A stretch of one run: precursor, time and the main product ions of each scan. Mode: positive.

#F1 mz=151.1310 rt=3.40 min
"94.062","61"|"104.006","45"|"106.065","56"|"107.072","58"|"120.080","166"|"128.016","67"|
"132.007","63"|"132.080","74"|"133.923","68"|"134.097","605"|"135.104","1000"|"136.107","315"|
"151.130","207"

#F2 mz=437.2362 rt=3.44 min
"96.994","83"|"150.970","79"|"155.032","77"|"180.989","93"|"181.990","48"|"214.918","81"|
"229.937","93"|"238.179","147"|"248.940","93"|"249.915","112"|"262.816","89"|"302.093","91"|
"318.093","130"|"333.169","91"|"349.154","77"|"365.975","120"|"366.005","75"|"373.006","132"|
"373.860","87"|"378.867","114"|"382.187","60"|"388.983","101"|"399.275","122"|"403.193","79"|
"405.346","155"|"409.383","95"|"410.939","83"|"411.137","70"|"412.279","56"|"420.050","99"|
"437.233","1000"

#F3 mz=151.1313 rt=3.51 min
"92.058","55"|"94.062","52"|"107.052","41"|"108.078","51"|"108.984","52"|"110.973","44"|
"116.933","41"|"117.056","46"|"120.083","61"|"122.100","54"|"123.101","43"|"128.018","53"|
"131.998","41"|"132.939","45"|"133.972","34"|"134.095","294"|"135.104","1000"|"135.131","46"|
"136.106","47"|"137.121","41"|"148.108","40"|"151.131","198"

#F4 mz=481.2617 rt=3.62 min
"186.971","77"|"214.912","80"|"229.011","111"|"239.942","44"|"269.076","43"|"284.904","100"|
"299.907","77"|"314.204","48"|"316.948","74"|"327.238","79"|"328.925","72"|"377.942","54"|
"399.987","52"|"407.207","49"|"418.896","67"|"455.024","110"|"462.920","79"|"479.068","89"|
"479.108","121"|"481.259","1000"

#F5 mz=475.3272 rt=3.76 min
"143.020","107"|"247.962","65"|"255.925","79"|"260.794","57"|"267.108","41"|"283.073","84"|
"288.909","79"|"301.084","57"|"309.089","73"|"337.096","86"|"373.960","83"|"374.950","78"|
"392.961","70"|"398.957","83"|"407.147","84"|"414.959","79"|"429.249","49"|"433.200","107"|
"434.037","73"|"447.490","81"|"450.172","39"|"454.056","91"|"457.298","94"|"467.104","70"|
"469.378","58"|"473.016","50"|"473.319","84"|"475.325","1000"

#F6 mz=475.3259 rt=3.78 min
"124.088","93"|"140.917","100"|"196.919","95"|"227.995","51"|"234.925","59"|"247.135","39"|
"258.981","52"|"282.076","80"|"283.073","49"|"285.065","75"|"289.945","67"|"302.093","111"|
"312.197","43"|"317.058","95"|"319.091","62"|"323.236","65"|"336.866","61"|"337.198","39"|
"355.993","72"|"372.975","106"|"386.952","82"|"387.214","79"|"391.439","62"|"395.023","62"|
"401.030","92"|"401.301","103"|"430.239","62"|"431.048","67"|"431.214","87"|"433.775","43"|
"435.975","46"|"446.897","77"|"452.545","103"|"453.056","79"|"470.936","83"|"475.325","1000"

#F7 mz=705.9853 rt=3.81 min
"189.045","85"|"249.016","107"|"268.962","128"|"269.945","120"|"308.802","110"|"337.122","107"|
"349.013","126"|"363.022","63"|"378.856","61"|"385.868","81"|"415.985","63"|"419.100","120"|
"444.808","73"|"445.400","63"|"482.953","81"|"493.914","114"|"509.448","122"|"526.880","85"|
"556.907","67"|"569.878","75"|"582.019","85"|"589.340","124"|"595.929","93"|"602.056","101"|
"620.825","75"|"623.039","67"|"642.003","75"|"642.447","95"|"643.744","128"|"644.010","1000"|
"645.013","219"|"646.012","77"|"647.025","71"|"648.889","61"|"666.009","122"|"675.907","63"

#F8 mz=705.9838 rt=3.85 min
"209.131","99"|"239.040","96"|"338.969","76"|"351.008","101"|"386.052","78"|"386.866","78"|
"403.937","110"|"436.012","96"|"463.982","94"|"496.176","64"|"503.277","74"|"550.276","94"|
"552.875","73"|"564.915","110"|"569.802","117"|"579.875","74"|"582.011","59"|"595.919","92"|
"597.952","73"|"602.024","165"|"607.538","76"|"608.019","62"|"618.977","101"|"622.010","121"|
"623.014","76"|"626.840","60"|"640.602","101"|"640.990","98"|"644.011","1000"|"644.092","94"|
"645.000","207"|"646.011","99"|"646.053","131"|"665.065","62"|"670.903","73"|"705.981","321"

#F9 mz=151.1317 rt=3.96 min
"93.069","44"|"96.080","42"|"104.956","46"|"106.062","54"|"107.075","57"|"108.077","49"|
"109.073","32"|"110.010","40"|"111.010","56"|"120.081","165"|"121.083","34"|"122.017","38"|
"122.100","37"|"132.000","71"|"133.089","47"|"134.095","431"|"134.941","39"|"135.104","1000"|
"136.107","97"|"136.126","37"|"136.988","19"|"137.109","22"|"139.066","36"|"148.113","37"|
"149.025","37"|"151.131","219"

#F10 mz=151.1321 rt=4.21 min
"104.048","52"|"105.035","72"|"105.066","55"|"107.074","79"|"110.010","41"|"118.062","59"|
"120.079","94"|"122.098","55"|"132.005","120"|"134.096","252"|"134.121","64"|"135.104","1000"|
"136.105","126"|"151.131","182"

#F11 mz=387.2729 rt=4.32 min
"136.983","64"|"151.979","71"|"155.064","54"|"161.051","58"|"167.041","73"|"177.004","54"|
"178.118","129"|"179.121","117"|"179.973","44"|"184.082","56"|"193.139","58"|"200.966","56"|
"201.924","68"|"205.132","1000"|"206.135","291"|"223.143","65"|"231.034","68"|"232.898","56"|
"237.019","43"|"257.066","55"|"286.963","65"|"294.999","73"|"299.222","52"|"308.002","60"|
"317.196","65"|"321.007","40"|"325.979","51"|"326.989","82"|"331.011","63"|"341.238","67"|
"346.008","52"|"361.034","96"|"361.288","54"|"370.301","63"|"378.023","64"|"385.231","38"

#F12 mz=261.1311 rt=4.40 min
"128.984","174"|"133.082","77"|"134.978","106"|"175.026","104"|"182.957","138"|"186.129","92"|
"187.936","97"|"188.072","97"|"188.958","99"|"194.086","68"|"202.935","126"|"205.021","106"|
"207.055","82"|"209.076","106"|"217.992","123"|"219.101","164"|"220.934","101"|"223.048","99"|
"238.827","118"|"238.947","121"|"261.129","1000"

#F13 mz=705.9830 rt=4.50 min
"136.932","124"|"161.011","158"|"193.994","129"|"240.994","96"|"293.828","108"|"327.180","103"|
"419.389","124"|"429.001","127"|"439.999","91"|"446.321","84"|"449.876","96"|"450.945","105"|
"483.986","103"|"487.851","79"|"491.859","151"|"517.883","165"|"539.309","122"|"539.869","134"|
"549.982","93"|"554.800","115"|"556.128","139"|"582.027","151"|"584.052","108"|"598.955","141"|
"600.968","81"|"602.028","158"|"606.788","96"|"622.026","201"|"643.219","124"|"644.006","1000"|
"644.114","153"|"645.004","211"|"645.073","115"|"646.034","96"|"652.901","81"|"705.987","510"

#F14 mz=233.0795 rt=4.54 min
"101.947","98"|"105.033","79"|"107.085","96"|"112.988","112"|"131.042","89"|"134.036","98"|
"136.927","91"|"139.931","121"|"146.069","94"|"146.999","112"|"152.957","52"|"189.938","79"|
"191.979","75"|"197.008","85"|"199.005","98"|"202.142","89"|"210.951","79"|"212.007","92"|
"212.941","94"|"226.965","146"|"230.949","106"|"233.077","1000"

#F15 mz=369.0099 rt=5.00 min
"129.939","622"|"155.077","633"|"167.989","556"|"186.949","611"|"192.015","622"|"197.081","656"|
"199.991","622"|"207.949","678"|"211.101","678"|"218.939","733"|"239.921","711"|"243.938","678"|
"249.968","844"|"263.950","578"|"276.972","622"|"285.946","567"|"290.918","567"|"298.984","811"|
"311.951","733"|"318.150","589"|"319.992","1000"|"328.993","733"|"338.997","645"|"339.989","589"|
"341.246","611"|"345.194","645"|"349.113","589"|"350.997","944"|"359.995","633"|"365.864","611"|
"367.152","678"

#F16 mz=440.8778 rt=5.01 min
"106.907","142"|"108.913","90"|"132.992","66"|"156.951","104"|"167.997","65"|"176.903","75"|
"218.916","66"|"223.917","86"|"223.989","70"|"224.916","113"|"229.144","111"|"239.083","63"|
"239.920","82"|"244.050","50"|"246.213","86"|"252.081","95"|"273.888","1000"|"274.902","79"|
"275.889","624"|"276.893","72"|"289.030","91"|"291.901","434"|"293.902","312"|"339.959","79"|
"351.986","102"|"354.237","99"|"364.039","97"|"369.006","73"|"371.102","61"|"382.253","84"|
"384.045","97"|"396.888","59"|"399.255","72"|"420.140","61"|"422.080","75"|"440.872","145"

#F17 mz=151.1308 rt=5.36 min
"93.065","53"|"98.974","51"|"104.052","35"|"105.055","55"|"106.064","54"|"108.001","40"|
"108.905","34"|"118.969","43"|"120.080","165"|"121.949","36"|"123.055","34"|"128.018","56"|
"132.001","96"|"133.011","27"|"133.082","61"|"134.096","475"|"135.104","1000"|"135.149","26"|
"135.863","36"|"135.925","21"|"136.106","213"|"136.155","31"|"137.111","60"|"148.111","59"|
"151.130","119"

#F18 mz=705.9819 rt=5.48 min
"257.050","139"|"343.075","118"|"348.861","96"|"360.865","111"|"374.900","91"|"418.860","106"|
"423.168","79"|"444.871","125"|"448.518","180"|"462.937","113"|"463.901","106"|"468.064","79"|
"478.999","82"|"496.966","115"|"498.783","84"|"529.098","87"|"533.015","87"|"540.429","118"|
"552.001","96"|"563.544","87"|"564.552","257"|"565.019","125"|"582.034","82"|"593.789","99"|
"596.965","89"|"602.008","149"|"624.108","91"|"644.010","1000"|"645.005","151"|"646.034","132"|
"647.000","130"|"648.363","84"|"649.072","101"|"659.171","120"|"665.974","137"|"705.989","339"

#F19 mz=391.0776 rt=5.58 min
"149.023","224"|"165.977","190"|"167.991","184"|"226.938","134"|"241.059","132"|"248.067","159"|
"249.075","180"|"250.796","159"|"255.074","253"|"269.077","146"|"271.901","130"|"276.978","167"|
"278.084","207"|"285.022","146"|"287.045","163"|"292.877","134"|"300.052","149"|"317.980","140"|
"332.080","153"|"347.401","159"|"348.909","128"|"349.003","153"|"363.053","132"|"364.974","142"|
"391.077","1000"

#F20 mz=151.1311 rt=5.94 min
"94.064","28"|"104.008","49"|"107.085","48"|"108.071","32"|"108.904","41"|"111.017","44"|
"112.007","19"|"116.059","48"|"120.081","69"|"121.084","36"|"122.094","45"|"130.019","29"|
"132.003","68"|"132.080","33"|"133.086","39"|"134.097","355"|"135.047","36"|"135.104","1000"|
"136.107","233"|"148.108","38"|"149.101","47"|"151.131","203"

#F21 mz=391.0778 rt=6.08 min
"149.027","544"|"150.030","544"|"166.987","518"|"184.944","509"|"210.004","527"|"212.033","571"|
"249.973","509"|"252.053","589"|"267.004","652"|"267.978","536"|"285.082","527"|"305.141","589"|
"306.976","643"|"329.987","536"|"331.000","750"|"338.997","714"|"339.994","1000"|"346.043","768"|
"348.006","571"|"349.006","562"|"349.121","759"|"350.085","706"|"350.998","589"|"351.964","589"|
"358.008","598"|"358.144","518"|"360.035","750"|"369.023","688"|"369.995","696"|"391.080","857"

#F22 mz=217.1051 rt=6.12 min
"128.988","100"|"131.959","75"|"134.943","104"|"153.009","81"|"153.963","91"|"176.046","70"|
"177.009","109"|"180.984","107"|"183.017","59"|"197.990","82"|"198.161","97"|"217.104","1000"

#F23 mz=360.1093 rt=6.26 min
"131.001","46"|"139.896","43"|"152.070","38"|"155.953","51"|"175.002","37"|"177.001","41"|
"188.997","38"|"189.999","40"|"193.997","35"|"200.183","54"|"220.971","275"|"221.976","83"|
"222.903","37"|"247.983","467"|"248.984","76"|"249.025","44"|"249.978","110"|"250.006","42"|
"250.982","45"|"267.932","49"|"274.002","52"|"274.972","56"|"276.264","35"|"277.078","36"|
"278.043","49"|"299.163","34"|"304.043","114"|"304.995","38"|"306.047","42"|"316.074","42"|
"317.129","32"|"325.221","56"|"329.004","52"|"335.125","42"|"355.959","33"|"360.108","1000"

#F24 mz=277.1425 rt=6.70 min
"128.047","94"|"128.986","83"|"130.998","99"|"146.107","80"|"173.135","85"|"174.994","67"|
"184.947","67"|"192.885","102"|"192.940","102"|"194.930","125"|"198.009","53"|"201.045","94"|
"209.978","99"|"212.004","72"|"212.945","83"|"217.088","62"|"218.930","85"|"230.949","118"|
"231.143","64"|"233.072","104"|"235.139","101"|"235.964","113"|"236.046","90"|"236.964","111"|
"240.970","58"|"245.127","64"|"246.048","97"|"249.909","49"|"251.074","55"|"259.164","51"|
"274.761","104"|"277.139","1000"

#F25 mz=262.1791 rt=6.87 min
"103.951","368"|"112.996","323"|"114.968","323"|"117.075","617"|"119.054","316"|"128.038","481"|
"128.124","188"|"131.998","203"|"175.946","466"|"195.945","338"|"199.151","256"|"202.932","286"|
"203.145","466"|"203.923","226"|"205.115","226"|"208.935","406"|"215.183","414"|"219.989","241"|
"220.116","218"|"221.050","293"|"229.928","406"|"232.931","286"|"252.941","406"|"255.130","263"|
"256.958","271"|"260.113","293"|"262.179","1000"

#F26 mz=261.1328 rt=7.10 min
"99.027","90"|"107.048","117"|"130.073","99"|"130.996","88"|"140.912","103"|"156.094","110"|
"163.111","110"|"164.995","162"|"177.963","130"|"189.089","121"|"199.994","117"|"201.020","99"|
"202.014","90"|"206.031","126"|"211.026","112"|"215.975","103"|"216.877","97"|"219.016","103"|
"220.018","99"|"220.934","133"|"222.945","99"|"223.998","103"|"226.189","121"|"228.115","137"|
"231.225","115"|"232.928","112"|"238.025","94"|"238.940","115"|"239.040","92"|"259.176","70"|
"261.132","1000"

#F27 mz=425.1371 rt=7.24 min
"112.990","117"|"128.113","101"|"163.012","109"|"201.014","69"|"238.948","95"|"249.915","89"|
"254.990","63"|"259.869","113"|"287.909","93"|"294.036","115"|"305.190","103"|"313.197","132"|
"330.928","107"|"338.274","79"|"342.931","85"|"345.187","97"|"355.186","45"|"358.008","67"|
"364.940","91"|"367.084","140"|"367.122","57"|"374.904","101"|"375.015","115"|"386.440","93"|
"387.179","97"|"404.958","79"|"409.988","75"|"414.890","77"|"425.137","1000"

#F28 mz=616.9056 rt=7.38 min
"131.049","98"|"151.073","100"|"276.982","103"|"311.986","109"|"312.179","98"|"316.930","107"|
"317.976","115"|"319.924","96"|"336.935","111"|"353.900","120"|"360.904","511"|"361.907","197"|
"362.902","1000"|"363.909","165"|"364.897","179"|"394.968","85"|"414.943","111"|"415.977","94"|
"451.896","96"|"455.963","130"|"455.992","139"|"468.895","88"|"474.085","96"|"477.985","103"|
"508.887","98"|"541.581","130"|"549.315","122"|"557.154","98"|"558.025","92"|"558.152","113"|
"559.170","105"|"561.986","124"|"585.814","139"|"587.568","143"|"605.876","122"|"614.907","107"

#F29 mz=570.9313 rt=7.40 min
"88.023","388"|"257.970","139"|"268.059","96"|"288.878","91"|"294.955","94"|"304.995","132"|
"314.925","167"|"316.930","1000"|"317.932","253"|"318.926","591"|"318.989","84"|"319.925","137"|
"320.926","123"|"332.980","91"|"334.940","94"|"335.946","116"|"336.931","119"|"368.019","89"|
"372.257","126"|"379.883","146"|"396.892","98"|"408.977","114"|"409.166","96"|"410.919","116"|
"415.219","84"|"425.887","110"|"446.981","119"|"454.201","94"|"465.871","116"|"468.960","107"|
"493.839","128"|"504.054","119"|"511.967","84"|"522.245","105"|"547.698","89"|"551.197","100"

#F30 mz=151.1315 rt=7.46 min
"88.015","10"|"91.052","14"|"92.049","12"|"93.067","18"|"94.063","18"|"105.057","19"|
"108.080","20"|"110.006","18"|"110.021","13"|"119.072","18"|"120.049","12"|"120.080","142"|
"121.085","26"|"122.056","20"|"122.094","19"|"124.068","16"|"132.005","13"|"134.095","310"|
"135.003","12"|"135.104","1000"|"136.069","12"|"136.107","69"|"149.091","15"|"149.120","14"|
"151.130","146"

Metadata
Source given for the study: mixed oral bacterial isolates
Instrument: maXis
Preparation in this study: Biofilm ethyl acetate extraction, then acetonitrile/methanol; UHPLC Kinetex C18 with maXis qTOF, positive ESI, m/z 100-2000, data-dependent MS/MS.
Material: biofilm extract
Data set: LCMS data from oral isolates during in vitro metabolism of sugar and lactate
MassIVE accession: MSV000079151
